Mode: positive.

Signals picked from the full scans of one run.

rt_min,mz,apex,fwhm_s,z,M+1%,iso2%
17.53,459.336,1.5e1,8,-,-,-
17.53,359.247,1.3e1,7,-,-,-
17.54,678.686,4.7e1,6,-,-,-
17.54,704.702,4.1e1,6,-,-,-
17.54,641.583,3.9e1,3,-,-,-
17.54,574.532,3.9e1,3,-,-,-
17.54,534.511,3.5e1,8,-,-,-
17.55,702.685,3.8e1,5,-,-,-
17.55,534.494,3.4e1,5,-,-,-
17.55,712.665,3.1e1,3,-,-,-
17.55,584.618,2.9e1,9,-,-,-
17.55,415.301,2.1e1,7,-,-,-
17.55,628.582,3.7e1,7,-,-,-
17.55,587.530,3.5e1,14,-,-,-
17.55,570.597,2.9e1,17,-,-,-
17.56,647.631,4.1e1,7,-,-,-
17.56,628.593,3.3e1,5,-,-,-
17.56,659.619,3.0e1,8,-,-,-
17.56,512.514,2.9e1,9,-,-,-
17.56,556.585,2.4e1,6,-,-,-
17.56,528.552,2.4e1,9,-,-,-
17.56,559.505,2.2e1,6,-,-,-
17.56,483.483,1.2e1,5,-,-,-
17.57,102.131,4.4e1,8,-,-,-
17.57,603.556,4.4e1,9,-,-,-
17.57,627.567,3.6e1,6,-,-,-
17.57,487.376,2.7e1,7,-,-,-
17.57,533.484,2.6e1,6,-,-,-
17.57,626.654,2.2e1,5,-,-,-
17.57,515.430,2.1e1,5,-,-,-
17.57,719.554,2.1e1,6,-,-,-
17.58,713.657,1.6e1,6,-,-,-
17.59,668.616,4.1e1,3,-,-,-
17.59,357.269,3.6e1,9,-,-,-
17.59,490.444,1.4e1,3,-,-,-
17.59,613.646,9.9e0,5,-,-,-
17.60,642.584,3.9e1,5,-,-,-
17.60,758.762,1.8e1,6,-,-,-
17.60,585.615,1.6e1,5,-,-,-
17.60,261.137,1.5e1,4,-,-,-
17.60,748.753,1.5e1,4,-,-,-
17.60,147.987,1.4e1,7,-,-,-
17.60,446.307,1.1e1,6,-,-,-
17.61,158.972,4.8e1,9,-,-,-
17.61,645.597,3.8e1,5,-,-,-
17.61,469.929,2.1e1,7,-,-,-
17.61,341.277,1.7e1,4,-,-,-
17.61,124.089,1.5e1,7,-,-,-
17.61,197.980,1.1e1,5,-,-,-
17.61,217.112,2.9e1,10,-,-,-
17.61,371.277,2.4e1,5,-,-,-
17.61,507.464,2.1e1,4,-,-,-
17.62,467.109,4.6e1,4,-,-,-
17.62,615.554,4.0e1,5,-,-,-
17.62,430.926,3.3e1,2,-,-,-
17.62,385.299,3.0e1,3,-,-,-
17.62,585.507,3.0e1,5,-,-,-
17.62,573.513,2.9e1,4,-,-,-
17.62,506.475,2.4e1,5,-,-,-
17.62,102.093,1.9e1,6,-,-,-
17.62,135.005,1.7e1,4,-,-,-
17.63,631.598,4.2e1,6,-,-,-
17.64,519.462,2.5e1,6,-,-,-
17.64,689.667,2.4e1,4,-,-,-
17.64,558.506,2.4e1,8,-,-,-
17.64,421.354,1.0e1,4,-,-,-
17.65,562.529,4.8e1,6,-,-,-
17.65,575.529,4.1e1,3,-,-,-
17.65,685.638,2.3e1,5,-,-,-
17.65,762.777,1.3e1,5,-,-,-
17.66,671.620,2.7e1,4,-,-,-
17.66,498.501,2.6e1,3,-,-,-
17.66,541.547,1.9e1,4,-,-,-
17.66,577.405,1.7e1,5,-,-,-
17.66,536.521,4.6e1,6,-,-,-
17.66,690.683,4.4e1,7,1,58,-
17.66,535.500,3.9e1,10,-,-,-
17.66,656.609,3.9e1,6,-,-,-
17.66,657.622,2.8e1,5,-,-,-
17.66,242.934,2.2e1,6,-,-,-
17.66,482.472,1.8e1,5,-,-,-
17.67,668.628,4.3e1,6,-,-,-
17.67,654.616,4.1e1,5,-,-,-
17.67,561.508,3.8e1,9,-,-,-
17.67,445.322,2.8e1,9,-,-,-
17.67,494.468,2.7e1,8,-,-,-
17.67,542.454,2.5e1,7,-,-,-
17.67,492.459,2.0e1,6,-,-,-
17.68,526.538,4.7e1,12,-,-,-
17.68,613.546,3.8e1,8,-,-,-
17.68,570.587,2.3e1,3,-,-,-
17.68,543.457,2.1e1,4,-,-,-
17.68,401.939,1.6e1,10,-,-,-
17.68,731.577,1.6e1,5,-,-,-
17.69,549.514,4.2e1,10,-,-,-
17.69,517.437,2.7e1,5,-,-,-
17.69,569.593,2.7e1,3,-,-,-
17.69,362.936,1.8e1,5,-,-,-
17.69,791.579,1.1e1,3,-,-,-
17.70,635.636,3.8e1,4,-,-,-
17.70,686.655,3.7e1,8,-,-,-
17.70,532.492,2.8e1,7,-,-,-
17.70,685.452,2.0e1,4,-,-,-
17.70,527.422,1.9e1,7,-,-,-
17.70,789.622,9.1e0,5,-,-,-
17.71,560.513,4.4e1,7,-,-,-
17.71,670.640,3.4e1,3,-,-,-
17.71,625.669,2.6e1,4,-,-,-
17.71,493.438,1.5e1,4,-,-,-
17.72,539.539,3.5e1,11,-,-,-
17.72,673.644,2.9e1,8,-,-,-
17.72,510.508,2.8e1,6,-,-,-
17.72,541.558,2.5e1,8,-,-,-
17.72,681.712,2.3e1,5,-,-,-
17.72,424.372,1.5e1,11,-,-,-
17.72,959.577,1.3e1,6,-,-,-
17.72,499.396,1.2e1,6,-,-,-
17.72,633.622,4.8e1,4,-,-,-
17.72,574.532,4.1e1,13,-,-,-
17.72,545.483,3.8e1,7,-,-,-
17.72,597.509,2.8e1,3,-,-,-
17.72,399.314,2.3e1,5,-,-,-
17.72,380.351,1.3e1,4,-,-,-
17.72,229.145,9.1e0,5,-,-,-
17.73,690.698,3.7e1,4,-,-,-
17.73,597.615,3.0e1,7,-,-,-
17.73,525.518,3.0e1,12,-,-,-
17.73,498.507,2.7e1,7,-,-,-
17.73,611.542,2.6e1,5,-,-,-
17.73,385.301,2.5e1,3,-,-,-
17.73,677.492,2.1e1,6,-,-,-
17.73,556.463,1.9e1,8,-,-,-
17.73,504.460,1.8e1,8,-,-,-
17.73,518.478,1.8e1,4,-,-,-
17.73,516.454,1.8e1,6,-,-,-
17.74,567.572,4.3e1,12,-,-,-
17.74,586.527,3.5e1,5,-,-,-
17.74,522.510,3.3e1,6,-,-,-
17.74,584.614,3.2e1,4,-,-,-
17.74,734.762,2.3e1,4,-,-,-
17.74,355.284,1.1e1,4,-,-,-
17.75,645.616,4.1e1,8,-,-,-
17.75,546.505,3.6e1,4,-,-,-
17.75,705.534,2.8e1,2,-,-,-
17.75,507.471,2.6e1,4,-,-,-
17.75,770.724,2.3e1,3,-,-,-
17.75,366.328,1.8e1,4,-,-,-
17.76,666.677,4.9e1,4,-,-,-
17.76,548.521,4.8e1,6,-,-,-
17.76,676.675,4.7e1,3,-,-,-
17.76,534.510,3.5e1,7,-,-,-
17.76,313.240,3.4e1,13,-,-,-
17.76,556.582,3.0e1,5,-,-,-
17.76,523.508,2.8e1,7,-,-,-
17.76,733.613,2.7e1,3,-,-,-
17.76,718.719,2.6e1,4,-,-,-
17.76,496.499,2.4e1,5,-,-,-
17.76,583.491,2.3e1,7,-,-,-
17.76,473.363,2.1e1,4,-,-,-
17.76,717.573,2.0e1,4,-,-,-
17.76,492.450,1.9e1,8,-,-,-
17.76,468.430,1.8e1,4,-,-,-
17.76,449.378,1.3e1,4,-,-,-
17.76,335.287,1.2e1,4,-,-,-
17.77,560.525,3.8e1,5,-,-,-
17.77,573.512,3.7e1,5,-,-,-
17.77,357.269,3.6e1,4,-,-,-
17.77,484.391,1.6e1,5,-,-,-
17.77,623.631,4.8e1,9,-,-,-
17.77,614.562,3.6e1,6,-,-,-
17.77,273.170,2.8e1,5,-,-,-
17.77,509.482,2.6e1,5,-,-,-
17.77,494.459,2.2e1,4,-,-,-
17.77,542.572,2.1e1,5,-,-,-
17.77,484.498,1.8e1,3,-,-,-
17.78,655.593,2.9e1,3,-,-,-
17.78,569.468,2.2e1,4,-,-,-
17.78,526.437,2.0e1,3,-,-,-
17.79,575.529,4.8e1,5,-,-,-
17.79,551.532,4.5e1,14,-,-,-
17.79,217.113,2.6e1,7,-,-,-
17.79,740.663,2.0e1,4,-,-,-
17.83,408.798,3.9e1,3,-,-,-
17.83,246.871,3.4e1,4,-,-,-
17.83,360.813,2.3e1,4,-,-,-
17.84,158.007,3.9e1,4,-,-,-
17.84,124.964,3.2e1,4,-,-,-
17.84,130.012,3.2e1,4,-,-,-
17.85,142.964,4.1e1,6,-,-,-
17.85,126.966,3.1e1,9,-,-,-
17.86,259.899,4.1e1,4,-,-,-
17.86,354.843,3.7e1,4,-,-,-
17.86,300.899,3.6e1,3,-,-,-
17.86,117.938,2.3e1,2,-,-,-
17.86,434.726,1.9e1,7,-,-,-
17.86,163.997,1.7e1,3,-,-,-
17.86,348.794,1.0e1,7,-,-,-
17.87,410.773,1.6e1,5,-,-,-
17.88,370.838,3.3e1,4,-,-,-
17.88,446.718,2.2e1,4,-,-,-
